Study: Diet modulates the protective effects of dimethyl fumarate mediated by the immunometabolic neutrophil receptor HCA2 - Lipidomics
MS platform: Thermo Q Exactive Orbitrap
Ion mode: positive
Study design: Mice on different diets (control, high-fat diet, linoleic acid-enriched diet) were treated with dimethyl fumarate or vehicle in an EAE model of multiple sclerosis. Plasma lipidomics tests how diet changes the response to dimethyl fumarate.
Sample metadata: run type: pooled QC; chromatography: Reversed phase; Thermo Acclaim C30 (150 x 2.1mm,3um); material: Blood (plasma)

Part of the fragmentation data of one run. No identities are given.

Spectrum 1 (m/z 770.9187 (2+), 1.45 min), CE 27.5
# mass	height %
133.086	100
177.365	17
304.476	17
316.589	14
453.210	29
497.234	21
541.263	34
585.279	22
689.343	17
803.821	18
1019.704	17
1171.614	21
1187.350	18
1215.637	25
1259.642	41
1303.675	50
1347.698	30
1391.709	26

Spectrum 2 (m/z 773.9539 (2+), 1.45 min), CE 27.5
# mass	height %
111.044	10
113.060	10
117.307	4
131.071	6
133.086	100
137.061	8
155.070	10
177.112	26
217.303	6
231.052	7
239.150	11
274.167	6
283.176	13
327.204	8
333.369	8
356.756	7
453.270	8
491.564	8
675.669	8
778.328	10
1507.845	71
1508.851	84
1509.879	14

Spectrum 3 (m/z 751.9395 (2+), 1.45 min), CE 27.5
# mass	height %
111.045	9
117.092	4
131.071	10
133.086	100
137.060	5
155.071	6
175.097	7
177.113	15
283.177	4
1298.911	5
1463.807	19
1464.825	34

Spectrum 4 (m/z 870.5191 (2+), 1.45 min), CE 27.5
# mass	height %
131.071	10
133.086	100
155.405	7
177.113	21
224.675	10
238.663	9
256.744	10
331.175	10
421.312	14
472.100	11
504.458	12
506.142	11
545.884	12
552.008	11
700.532	15
1700.953	20
1701.939	36

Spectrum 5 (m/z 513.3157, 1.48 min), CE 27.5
# mass	height %
57.018	25
78.957	23
91.952	88
104.108	34
184.075	100
298.050	27
325.190	28
338.781	27
504.179	29

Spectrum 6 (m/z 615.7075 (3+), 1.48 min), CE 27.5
# mass	height %
133.086	83
140.223	55
160.285	58
178.631	63
187.729	57
288.131	72
323.689	84
392.675	79
641.735	85
665.276	88
726.839	88
756.431	100
973.830	99

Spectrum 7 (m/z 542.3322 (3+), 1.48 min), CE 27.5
# mass	height %
129.991	53
130.145	57
132.154	48
163.724	66
466.070	98
472.487	90
761.444	100

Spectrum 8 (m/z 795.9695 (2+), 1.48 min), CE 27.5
# mass	height %
129.630	11
130.469	10
133.086	100
142.532	12
146.929	11
177.113	20
236.396	14
249.693	16
303.537	16
422.574	17
553.256	21
740.135	24
1208.553	20
1296.634	22
1525.884	26
1551.901	38
1552.881	61

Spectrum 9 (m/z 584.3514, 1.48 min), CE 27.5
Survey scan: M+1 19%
# mass	height %
52.081	30
87.045	40
89.060	100
91.949	76
91.955	56
92.982	34
133.086	50
400.285	39

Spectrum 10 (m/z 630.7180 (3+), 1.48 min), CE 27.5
# mass	height %
133.086	100
167.994	32
216.013	37
220.764	43
364.250	47
453.213	47
658.607	54
1074.254	63

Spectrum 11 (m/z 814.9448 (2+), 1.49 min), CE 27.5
# mass	height %
133.086	100
160.207	24
207.890	28
513.720	47
693.350	45
781.549	42
1055.617	39

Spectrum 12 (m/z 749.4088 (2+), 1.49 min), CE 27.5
# mass	height %
104.761	26
133.087	100
155.475	30
177.114	30
227.642	28
351.428	29

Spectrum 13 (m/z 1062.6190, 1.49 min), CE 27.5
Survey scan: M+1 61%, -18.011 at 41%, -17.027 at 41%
# mass	height %
87.045	38
89.060	95
91.949	96
133.087	100
190.118	30
209.144	31
706.879	44
844.299	42

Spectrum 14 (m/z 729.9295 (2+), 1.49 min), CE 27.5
# mass	height %
111.045	11
113.061	7
131.071	11
133.086	100
137.060	9
143.220	6
143.760	6
155.072	6
170.601	7
174.274	6
177.113	19
243.124	7
277.992	6
283.177	6
329.116	6
334.342	6
477.841	6
683.925	7
1214.760	7
1419.760	10
1426.713	7

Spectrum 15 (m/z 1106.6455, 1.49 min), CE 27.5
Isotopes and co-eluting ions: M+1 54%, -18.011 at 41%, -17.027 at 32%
# mass	height %
87.044	44
89.060	100
91.949	48
91.954	50
133.087	66
239.786	32
271.737	29
294.691	30

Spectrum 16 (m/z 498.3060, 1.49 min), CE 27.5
# mass	height %
91.952	100
172.860	20
184.074	30
208.794	20
278.221	21
281.708	19
457.714	21

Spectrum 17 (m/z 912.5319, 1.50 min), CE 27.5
# mass	height %
63.936	22
67.070	26
89.060	98
91.952	100
133.086	41
150.853	28
160.150	28
270.894	31
340.235	31
397.896	30
413.992	35
462.935	32
507.085	32
585.958	38

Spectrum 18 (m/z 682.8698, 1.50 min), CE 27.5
# mass	height %
49.999	15
64.039	15
73.068	13
89.060	55
91.951	75
101.130	17
171.811	18
238.035	16
315.081	25
316.086	24
344.387	17
390.984	100
566.947	19
606.340	17
637.683	20

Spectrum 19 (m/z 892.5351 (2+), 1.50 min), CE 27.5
# mass	height %
133.086	100
192.581	43
196.063	46
248.100	58
457.238	67
964.369	66

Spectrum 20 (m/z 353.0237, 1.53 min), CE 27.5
# mass	height %
91.951	23
102.072	12
165.979	14
183.989	22
200.925	13
220.000	21
239.069	25
263.039	19
265.048	59
283.059	16
291.029	19
293.007	15
295.029	22
309.037	100
327.048	19

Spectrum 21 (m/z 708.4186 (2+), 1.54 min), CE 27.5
# mass	height %
113.059	14
118.541	11
133.086	100
135.736	13
177.113	35
184.131	13
187.189	12
204.181	13
215.218	14
459.851	13
477.498	14

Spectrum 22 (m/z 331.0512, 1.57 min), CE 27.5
# mass	height %
56.965	8
94.064	4
125.108	4
199.077	13
200.024	7
208.015	5
217.087	6
219.066	5
220.269	5
225.055	35
243.066	50
248.071	5
261.076	15
266.082	19
269.045	29
271.954	5
287.026	9
287.056	100
288.117	5
292.062	8
305.065	46
310.071	14
331.052	56

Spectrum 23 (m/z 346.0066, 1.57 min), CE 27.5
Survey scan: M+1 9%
# mass	height %
91.950	44
159.034	34
232.061	40
302.031	100

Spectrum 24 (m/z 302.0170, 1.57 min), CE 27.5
# mass	height %
112.100	11
158.060	8
227.118	100
259.090	5
270.124	93

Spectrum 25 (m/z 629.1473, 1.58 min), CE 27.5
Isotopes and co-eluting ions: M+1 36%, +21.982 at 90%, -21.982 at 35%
# mass	height %
91.953	79
140.981	31
254.152	26
337.061	100
500.548	29

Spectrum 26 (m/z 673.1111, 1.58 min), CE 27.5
# mass	height %
89.060	26
90.064	11
133.086	16
277.739	11
315.080	39
337.062	100
349.982	10
354.730	11
381.027	45
447.195	11

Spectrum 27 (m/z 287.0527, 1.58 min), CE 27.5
# mass	height %
53.037	17
56.965	18
64.999	18
71.881	15
72.967	17
81.985	17
91.954	25
93.125	20
108.866	21
178.067	18
225.056	30
243.066	43
269.046	23
287.054	100

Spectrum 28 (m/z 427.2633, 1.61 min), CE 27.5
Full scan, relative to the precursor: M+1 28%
# mass	height %
91.949	1
91.954	1
427.268	100

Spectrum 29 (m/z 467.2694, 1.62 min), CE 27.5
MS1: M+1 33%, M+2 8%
# mass	height %
51.919	5
54.011	1
57.070	1
91.950	2
221.111	2
280.136	1
467.274	100

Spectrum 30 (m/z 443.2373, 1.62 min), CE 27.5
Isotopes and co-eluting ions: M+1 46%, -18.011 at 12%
# mass	height %
66.994	18
91.949	27
272.224	24
387.263	28
443.241	100

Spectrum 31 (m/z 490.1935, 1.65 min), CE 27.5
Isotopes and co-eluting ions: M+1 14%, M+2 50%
# mass	height %
50.121	17
57.090	16
75.320	22
75.427	16
89.278	21
91.950	100
155.324	19
155.534	19
221.939	18

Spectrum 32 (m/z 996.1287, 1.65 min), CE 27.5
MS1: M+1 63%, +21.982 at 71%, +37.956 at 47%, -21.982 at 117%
# mass	height %
73.908	27
91.950	90
97.944	31
167.901	36
281.827	35
337.062	97
412.963	100
544.251	38
568.060	34
664.028	35
704.043	43
739.400	40
953.331	39

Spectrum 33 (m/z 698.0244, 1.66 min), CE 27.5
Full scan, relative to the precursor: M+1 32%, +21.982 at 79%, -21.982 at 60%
# mass	height %
82.045	20
89.060	29
91.952	41
141.096	22
269.903	25
315.081	100
353.029	41
623.978	26
694.153	24

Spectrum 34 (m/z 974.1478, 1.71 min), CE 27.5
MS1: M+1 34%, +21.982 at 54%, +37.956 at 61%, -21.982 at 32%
# mass	height %
79.970	8
91.949	19
91.955	19
315.080	100
543.183	11
594.309	12
899.615	11
954.650	13

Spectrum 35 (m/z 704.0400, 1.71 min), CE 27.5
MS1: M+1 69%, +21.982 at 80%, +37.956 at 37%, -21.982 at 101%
# mass	height %
91.953	51
210.832	15
333.135	19
337.062	100
346.991	19
412.965	89

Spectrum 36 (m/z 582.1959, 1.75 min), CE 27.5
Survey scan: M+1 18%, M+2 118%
# mass	height %
52.082	44
57.034	56
87.933	64
91.950	100
162.072	61
175.115	58
242.025	53
298.916	59
523.236	86

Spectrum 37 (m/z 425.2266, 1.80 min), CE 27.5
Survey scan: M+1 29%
# mass	height %
60.090	39
73.882	48
87.981	50
91.951	100
153.941	62
238.258	48
253.881	59
284.865	49
371.178	50
372.230	51

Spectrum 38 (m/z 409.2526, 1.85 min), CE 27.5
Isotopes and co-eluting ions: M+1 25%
# mass	height %
91.949	3
91.954	3
176.055	3
216.873	3
240.248	3
409.257	100

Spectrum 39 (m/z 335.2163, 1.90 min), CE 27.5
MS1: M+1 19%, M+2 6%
# mass	height %
52.910	2
55.989	2
91.950	4
177.804	3
224.980	2
231.800	2
234.124	2
265.913	2
335.220	100

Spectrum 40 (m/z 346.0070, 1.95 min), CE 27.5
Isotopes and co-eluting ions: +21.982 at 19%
# mass	height %
79.881	33
91.950	53
103.079	35
232.063	43
279.003	64
286.001	40
291.973	51
302.031	100

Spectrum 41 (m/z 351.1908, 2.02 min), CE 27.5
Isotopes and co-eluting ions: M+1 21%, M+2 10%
# mass	height %
72.925	46
74.958	49
91.950	70
217.032	53
235.039	100
239.882	55
246.912	55
263.034	62
310.072	54
333.670	53

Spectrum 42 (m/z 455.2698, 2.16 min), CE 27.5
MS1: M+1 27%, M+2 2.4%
# mass	height %
120.081	24
219.175	100
237.106	19
455.273	9

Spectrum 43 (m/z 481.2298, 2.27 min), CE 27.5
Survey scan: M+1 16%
# mass	height %
91.951	100
146.982	51
184.074	56
252.729	40
481.234	60

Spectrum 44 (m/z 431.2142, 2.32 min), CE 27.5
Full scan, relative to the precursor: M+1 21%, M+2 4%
# mass	height %
91.949	27
91.954	15
146.982	72
285.243	38
431.218	100

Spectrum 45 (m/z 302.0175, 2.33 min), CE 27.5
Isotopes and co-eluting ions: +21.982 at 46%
# mass	height %
60.899	14
70.065	13
73.088	13
91.952	39
112.100	100
133.127	15
215.959	15
217.027	18

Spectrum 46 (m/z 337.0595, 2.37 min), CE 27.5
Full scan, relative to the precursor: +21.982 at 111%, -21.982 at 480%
# mass	height %
91.951	6
93.962	3
101.050	3
132.004	3
138.052	5
178.901	4
203.077	10
204.025	20
217.057	5
221.089	5
247.068	10
259.077	4
279.057	15
337.062	100

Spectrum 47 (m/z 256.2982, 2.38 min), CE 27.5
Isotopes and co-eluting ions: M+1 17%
# mass	height %
60.081	1
68.907	1
91.952	1
150.848	1
169.989	1
170.828	1
256.300	100

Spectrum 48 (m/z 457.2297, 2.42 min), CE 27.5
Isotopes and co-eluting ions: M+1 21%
# mass	height %
59.894	10
68.095	11
91.953	45
146.983	73
164.881	12
311.259	21
457.233	100

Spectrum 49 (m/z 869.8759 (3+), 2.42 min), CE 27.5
# mass	height %
233.083	47
250.919	61
254.553	57
309.282	100
379.711	59
495.877	87
949.306	73
1047.277	69
1144.876	76

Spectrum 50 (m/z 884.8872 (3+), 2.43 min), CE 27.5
# mass	height %
199.487	28
256.178	40
279.210	35
307.266	54
309.280	100
408.187	42
454.002	40
458.886	52
528.802	45
676.840	45
687.584	49
873.182	48
1086.524	51
1223.967	49
2334.885	58

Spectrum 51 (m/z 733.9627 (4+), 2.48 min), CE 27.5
# mass	height %
211.370	59
232.427	53
309.281	73
313.860	66
350.488	76
388.573	64
1239.209	99
1669.030	100
1927.815	93
2113.149	99
